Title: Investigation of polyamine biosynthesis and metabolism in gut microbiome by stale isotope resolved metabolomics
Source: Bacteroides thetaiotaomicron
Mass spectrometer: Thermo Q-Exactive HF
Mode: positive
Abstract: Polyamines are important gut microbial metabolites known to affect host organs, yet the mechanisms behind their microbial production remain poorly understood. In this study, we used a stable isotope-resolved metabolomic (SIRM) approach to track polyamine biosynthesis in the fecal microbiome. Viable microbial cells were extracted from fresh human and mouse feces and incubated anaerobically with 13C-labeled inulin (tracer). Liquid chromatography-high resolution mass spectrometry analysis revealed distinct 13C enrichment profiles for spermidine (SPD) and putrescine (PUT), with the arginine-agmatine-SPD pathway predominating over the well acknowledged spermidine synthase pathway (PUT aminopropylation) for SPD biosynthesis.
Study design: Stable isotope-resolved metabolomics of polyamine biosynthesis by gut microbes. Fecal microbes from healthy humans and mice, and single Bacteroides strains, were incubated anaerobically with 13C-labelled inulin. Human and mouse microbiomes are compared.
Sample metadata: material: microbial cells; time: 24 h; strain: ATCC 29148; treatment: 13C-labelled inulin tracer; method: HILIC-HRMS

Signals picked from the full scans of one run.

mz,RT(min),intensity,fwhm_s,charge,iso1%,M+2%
654.345,4.17,4.6e5,3,-,-,-
277.118,4.17,4.5e5,9,-,-,-
495.244,4.17,4.4e5,5,-,-,-
373.281,4.17,4.4e5,5,-,-,-
584.303,4.17,4.3e5,8,-,-,-
453.245,4.17,4.3e5,6,-,-,-
165.468,4.17,4.0e5,6,-,-,-
443.225,4.17,4.0e5,9,-,-,-
683.371,4.17,3.9e5,8,-,-,-
400.197,4.17,3.9e5,5,-,-,-
411.223,4.17,3.7e5,8,-,-,-
397.207,4.17,3.6e5,5,-,-,-
258.123,4.17,3.6e5,8,-,-,-
377.203,4.17,3.4e5,4,-,-,-
564.264,4.17,3.2e5,4,-,-,-
284.124,4.17,3.0e5,13,-,-,-
393.176,4.17,3.0e5,9,-,-,-
488.271,4.17,3.0e5,10,-,-,-
182.081,4.18,1.6e6,9,-,-,-
295.158,4.18,1.3e6,8,1,21,-
351.176,4.18,1.2e6,9,-,-,-
357.176,4.18,4.7e5,15,-,-,-
481.228,4.18,4.2e5,8,-,-,-
340.186,4.18,4.2e5,9,-,-,-
336.155,4.18,4.1e5,12,-,-,-
166.072,4.18,4.0e5,6,-,-,-
531.277,4.18,3.4e5,5,-,-,-
217.064,4.18,2.7e5,9,-,-,-
149.060,4.19,9.1e5,8,-,-,-
165.967,4.19,8.8e5,5,-,-,-
310.128,4.19,4.6e5,6,-,-,-
202.053,4.19,3.2e5,5,-,-,-
166.207,4.20,1.6e6,7,-,-,-
131.049,4.20,9.1e5,10,-,-,-
524.246,4.20,5.9e5,7,-,-,-
447.244,4.20,3.9e5,8,-,-,-
343.161,4.20,3.0e5,11,-,-,-
276.144,4.21,1.0e6,10,-,-,-
474.256,4.21,3.8e5,11,-,-,-
374.203,4.21,3.5e5,11,-,-,-
460.240,4.21,2.7e5,10,-,-,-
550.250,4.21,2.7e5,8,-,-,-
366.166,4.22,1.1e6,11,-,-,-
166.098,4.22,7.3e5,11,-,-,-
229.064,4.22,6.7e5,9,-,-,-
360.212,4.22,6.1e5,9,-,-,-
569.292,4.22,5.6e5,8,1,60,-
316.150,4.22,4.6e5,10,-,-,-
269.124,4.22,4.0e5,14,-,-,-
332.658,4.22,3.2e5,6,-,-,-
730.165,4.22,2.6e5,7,-,-,-
679.351,4.22,2.4e5,5,-,-,-
613.298,4.22,2.3e5,5,-,-,-
193.064,4.22,2.2e5,4,-,-,-
303.166,4.23,1.6e6,14,-,-,-
381.187,4.23,8.4e5,9,-,-,-
215.103,4.23,8.0e5,12,-,-,-
165.938,4.23,6.4e5,9,-,-,-
220.118,4.23,6.4e5,9,-,-,-
392.181,4.23,6.3e5,13,-,-,-
576.302,4.23,5.9e5,8,-,-,-
166.234,4.23,5.7e5,4,-,-,-
446.224,4.23,5.0e5,10,-,-,-
330.059,4.23,4.7e5,9,-,-,-
355.161,4.23,4.3e5,10,-,-,-
538.250,4.23,3.8e5,8,-,-,-
398.203,4.23,3.2e5,8,-,-,-
514.287,4.23,3.2e5,7,-,-,-
204.087,4.23,2.2e5,10,-,-,-
369.188,4.24,1.6e6,13,1,17,-
227.103,4.24,1.3e6,16,-,-,-
190.086,4.24,9.8e5,11,-,-,-
333.176,4.24,5.4e5,12,-,-,-
389.203,4.24,3.5e5,27,-,-,-
407.192,4.24,3.2e5,9,-,-,-
396.176,4.24,3.0e5,16,-,-,-
605.299,4.24,2.9e5,7,-,-,-
377.145,4.24,2.2e5,11,-,-,-
230.048,4.25,9.3e5,9,-,-,-
312.166,4.25,7.4e5,15,-,-,-
229.040,4.25,6.2e5,9,-,-,-
504.263,4.25,4.3e5,9,-,-,-
401.202,4.25,3.9e5,17,-,-,-
487.252,4.25,2.4e5,7,-,-,-
429.234,4.26,7.0e5,13,-,-,-
374.688,4.26,5.8e5,13,-,-,-
408.197,4.26,4.6e5,17,-,-,-
543.277,4.26,4.2e5,9,-,-,-
402.198,4.26,2.7e5,20,-,-,-
132.066,4.26,2.6e5,19,-,-,-
244.129,4.27,3.2e6,23,-,-,-
201.087,4.27,2.7e6,10,1,9,-
232.129,4.27,2.5e6,14,1,12,-
472.240,4.27,1.4e6,10,-,-,-
373.171,4.27,1.1e6,13,-,-,-
262.140,4.27,9.7e5,15,-,-,-
253.129,4.27,9.5e5,18,1,15,-
604.297,4.27,7.1e5,10,-,-,-
162.095,4.27,6.5e5,23,-,-,-
293.113,4.27,6.5e5,12,-,-,-
